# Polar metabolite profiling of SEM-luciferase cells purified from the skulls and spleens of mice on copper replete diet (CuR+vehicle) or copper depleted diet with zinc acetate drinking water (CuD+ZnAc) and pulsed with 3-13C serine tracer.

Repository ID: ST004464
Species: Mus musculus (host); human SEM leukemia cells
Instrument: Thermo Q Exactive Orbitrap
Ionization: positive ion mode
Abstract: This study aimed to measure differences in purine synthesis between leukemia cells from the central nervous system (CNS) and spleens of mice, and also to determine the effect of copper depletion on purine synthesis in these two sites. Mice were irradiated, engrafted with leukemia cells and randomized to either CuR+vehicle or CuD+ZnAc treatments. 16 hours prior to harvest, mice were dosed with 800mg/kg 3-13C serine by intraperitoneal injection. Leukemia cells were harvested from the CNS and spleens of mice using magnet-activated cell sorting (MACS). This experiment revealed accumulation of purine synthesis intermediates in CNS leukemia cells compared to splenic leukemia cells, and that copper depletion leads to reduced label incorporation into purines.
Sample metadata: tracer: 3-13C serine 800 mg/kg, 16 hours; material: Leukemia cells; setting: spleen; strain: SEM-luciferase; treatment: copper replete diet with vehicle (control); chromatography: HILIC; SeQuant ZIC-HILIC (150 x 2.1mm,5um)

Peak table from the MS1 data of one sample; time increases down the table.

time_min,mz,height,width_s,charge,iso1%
9.65,70.119,4.3e5,11,-,-
9.65,326.995,3.4e5,37,-,-
9.65,80.973,2.8e5,18,-,-
9.65,853.007,2.4e5,6,-,-
9.65,104.120,2.3e5,19,-,-
9.65,717.560,2.1e5,8,-,-
9.65,425.156,1.9e5,11,-,-
9.65,762.560,1.8e5,8,-,-
9.65,812.579,1.7e5,18,-,-
9.65,204.048,1.6e5,15,-,-
9.65,104.094,1.6e5,22,-,-
9.67,512.022,1.5e6,15,1,25
9.67,587.031,1.2e6,11,-,-
9.67,165.087,9.1e5,15,-,-
9.67,838.090,8.2e5,11,1,49
9.67,698.071,7.4e5,13,1,56
9.67,233.062,5.0e5,18,-,-
9.67,401.038,4.2e5,14,-,-
9.67,491.978,3.9e5,23,-,-
9.67,465.991,3.8e5,17,-,-
9.67,439.144,3.5e5,8,-,-
9.67,490.006,2.9e5,14,-,-
9.67,78.454,2.2e5,8,-,-
9.67,549.045,2.2e5,17,-,-
9.67,161.992,2.2e5,32,-,-
9.68,757.057,1.2e6,18,1,42
9.68,653.039,1.0e6,13,1,31
9.68,220.000,6.5e5,19,-,-
9.68,407.085,6.1e5,11,-,-
9.68,270.140,5.7e5,16,-,-
9.68,342.996,5.2e5,15,-,-
9.68,898.080,4.7e5,15,-,-
9.68,210.074,4.6e5,13,-,-
9.68,283.057,4.5e5,17,-,-
9.68,668.563,3.9e5,8,-,-
9.68,711.984,3.6e5,14,-,-
9.68,684.548,2.8e5,6,-,-
9.68,782.535,2.7e5,10,-,-
9.68,632.993,2.7e5,16,-,-
9.68,316.069,2.6e5,5,-,-
9.68,116.143,2.6e5,102,-,-
9.68,401.129,2.4e5,11,-,-
9.68,320.987,2.2e5,14,-,-
9.68,400.283,2.2e5,87,-,-
9.68,258.655,2.1e5,25,-,-
9.70,142.020,1.2e6,17,-,-
9.70,262.095,6.8e5,33,-,-
9.70,755.059,6.5e5,5,-,-
9.70,232.136,5.8e5,23,-,-
9.70,945.073,5.0e5,7,-,-
9.70,353.098,4.3e5,16,-,-
9.70,825.571,3.8e5,5,-,-
9.72,804.047,1.2e6,8,-,-
9.72,270.095,2.5e5,90,-,-
9.72,289.045,1.9e5,28,-,-
9.72,135.101,1.8e5,40,-,-
9.72,140.034,1.7e5,37,-,-
9.74,297.073,2.9e5,15,-,-
9.74,685.009,2.8e5,6,-,-
9.74,365.050,2.6e5,24,-,-
9.74,230.038,2.2e5,25,-,-
9.74,234.140,2.1e5,10,-,-
9.74,388.234,1.9e5,32,-,-
9.74,137.058,1.2e5,9,-,-
9.76,663.026,1.4e6,8,-,-
9.76,104.103,1.3e6,15,-,-
9.76,104.079,5.3e5,32,-,-
9.76,204.132,5.3e5,24,-,-
9.76,543.989,3.1e5,11,-,-
9.76,902.028,2.9e5,7,-,-
9.76,358.081,2.5e5,25,-,-
9.76,104.114,2.1e5,16,-,-
9.76,104.097,2.0e5,5,-,-
9.76,198.075,1.7e5,76,-,-
9.76,133.079,1.3e5,10,-,-
9.78,221.074,8.8e5,15,-,-
9.78,761.005,3.9e5,9,-,-
9.78,522.008,2.7e5,8,-,-
9.78,263.068,2.4e5,53,-,-
9.78,254.102,1.9e5,22,-,-
9.78,178.070,1.8e5,15,-,-
9.78,206.064,1.6e5,32,-,-
9.80,205.033,1.3e6,32,-,-
9.80,160.060,9.8e5,31,-,-
9.80,641.966,2.4e5,9,-,-
9.80,607.066,2.4e5,10,-,-
9.80,242.061,1.7e5,28,-,-
9.80,240.239,1.3e5,14,-,-
9.82,545.953,5.2e5,9,-,-
9.82,158.044,3.6e5,26,-,-
9.82,402.982,2.9e5,9,-,-
9.82,527.923,2.6e5,20,-,-
9.82,380.148,2.5e5,108,-,-
9.82,283.957,2.5e5,20,-,-
9.82,686.972,2.0e5,6,-,-
9.82,681.450,2.0e5,94,-,-
9.82,232.077,2.0e5,28,-,-
9.82,486.955,1.9e5,7,-,-
9.82,370.047,1.7e5,7,-,-
9.82,665.430,1.5e5,15,-,-
9.82,619.985,1.5e5,8,-,-
9.82,245.188,1.1e5,8,-,-
9.84,372.027,4.3e5,11,-,-
9.84,403.096,2.5e5,24,-,-
9.84,141.018,1.6e5,31,-,-
9.84,269.203,1.5e5,73,-,-
9.84,120.080,1.4e5,11,-,-
9.84,708.222,1.2e5,8,-,-
9.86,175.071,1.0e6,30,-,-
9.86,253.098,8.4e5,137,-,-
9.86,606.062,4.9e5,10,-,-
9.86,502.914,4.6e5,9,-,-
9.86,422.956,4.4e5,14,-,-
9.86,299.958,4.3e5,15,-,-
9.86,844.407,4.1e5,22,1,56
9.86,625.899,1.9e5,9,-,-
9.86,419.091,1.7e5,11,-,-
9.86,278.089,1.7e5,14,-,-
9.86,347.058,1.7e5,15,-,-
9.86,200.127,1.2e5,13,-,-
9.88,263.080,1.2e6,28,-,-
9.88,104.110,8.0e5,20,-,-
9.88,176.055,4.6e5,49,-,-
9.88,352.304,4.4e5,234,-,-
9.88,379.917,4.3e5,14,-,-
9.88,459.876,3.7e5,10,-,-
9.88,230.061,2.4e5,40,-,-
9.88,443.917,2.3e5,13,-,-
9.88,543.041,2.2e5,14,-,-
9.88,336.880,2.2e5,9,-,-
9.88,71.939,1.9e5,57,-,-
9.88,293.071,1.9e5,17,-,-
9.88,614.449,1.7e5,14,-,-
9.88,533.354,1.5e5,46,-,-
9.88,134.117,1.5e5,16,-,-
9.88,115.050,1.3e5,10,-,-
9.90,235.088,1.6e6,29,1,11
9.90,248.081,5.4e5,16,-,-
9.90,475.065,3.0e5,15,-,-
9.90,119.085,1.9e5,6,-,-
9.90,284.070,1.6e5,7,-,-
9.90,102.091,1.4e5,29,-,-
9.90,357.065,1.3e5,10,-,-
9.90,261.148,1.2e5,9,-,-
9.91,402.034,8.7e5,15,-,-
9.91,146.080,3.7e5,37,-,-
9.91,307.054,3.5e5,30,-,-
9.91,217.079,3.3e5,20,-,-
9.91,309.029,2.0e5,34,-,-
9.91,466.067,1.9e5,29,-,-
9.91,257.047,1.8e5,13,-,-
9.91,413.983,1.4e5,23,-,-
9.91,189.086,1.2e5,9,-,-
9.93,476.063,5.8e5,12,-,-
9.93,185.989,4.1e5,33,-,-
9.93,357.039,2.5e5,13,-,-
9.93,140.010,1.5e5,35,-,-
9.93,136.111,1.4e5,15,-,-
9.93,175.147,1.1e5,10,-,-
9.95,104.136,2.0e5,12,-,-
9.95,765.003,1.8e5,13,-,-
9.95,296.086,1.6e5,32,-,-
9.95,203.061,1.1e5,12,-,-
9.97,283.009,4.7e5,23,-,-
9.97,645.962,1.3e5,7,-,-
9.99,623.981,9.0e5,14,1,21
9.99,103.131,7.2e5,135,-,-
9.99,142.947,4.8e5,26,-,-
9.99,504.949,4.2e5,15,-,-
9.99,290.136,4.2e5,13,-,-
9.99,336.063,3.1e5,13,-,-
9.99,319.147,2.8e5,17,-,-
9.99,154.049,2.4e5,78,-,-
9.99,260.107,2.4e5,29,-,-
9.99,305.097,2.3e5,13,-,-
9.99,264.083,1.9e5,6,-,-
9.99,328.096,1.3e5,15,-,-
9.99,228.087,1.2e5,8,-,-
9.99,132.121,1.2e5,7,-,-
9.99,260.045,1.2e5,12,-,-
9.99,180.065,1.2e5,10,-,-
10.01,184.064,5.0e5,33,-,-
10.01,300.027,4.1e5,29,-,-
10.01,424.065,2.6e5,16,-,-
10.01,386.073,1.9e5,18,-,-
10.01,255.200,1.6e5,81,-,-
10.01,142.122,1.6e5,13,-,-
10.01,226.068,1.6e5,31,-,-
10.01,200.091,1.4e5,7,-,-
10.01,184.005,1.3e5,49,-,-
10.03,276.146,4.9e5,28,-,-
10.03,109.028,3.3e5,15,-,-
10.03,667.088,3.1e5,17,-,-
10.03,360.042,2.6e5,13,-,-
10.03,479.066,1.9e5,10,-,-
10.03,155.106,1.4e5,35,-,-
10.05,152.070,2.9e5,66,-,-
10.05,184.083,1.9e5,43,-,-
10.07,262.132,4.7e5,20,-,-
10.07,184.066,4.1e5,17,-,-
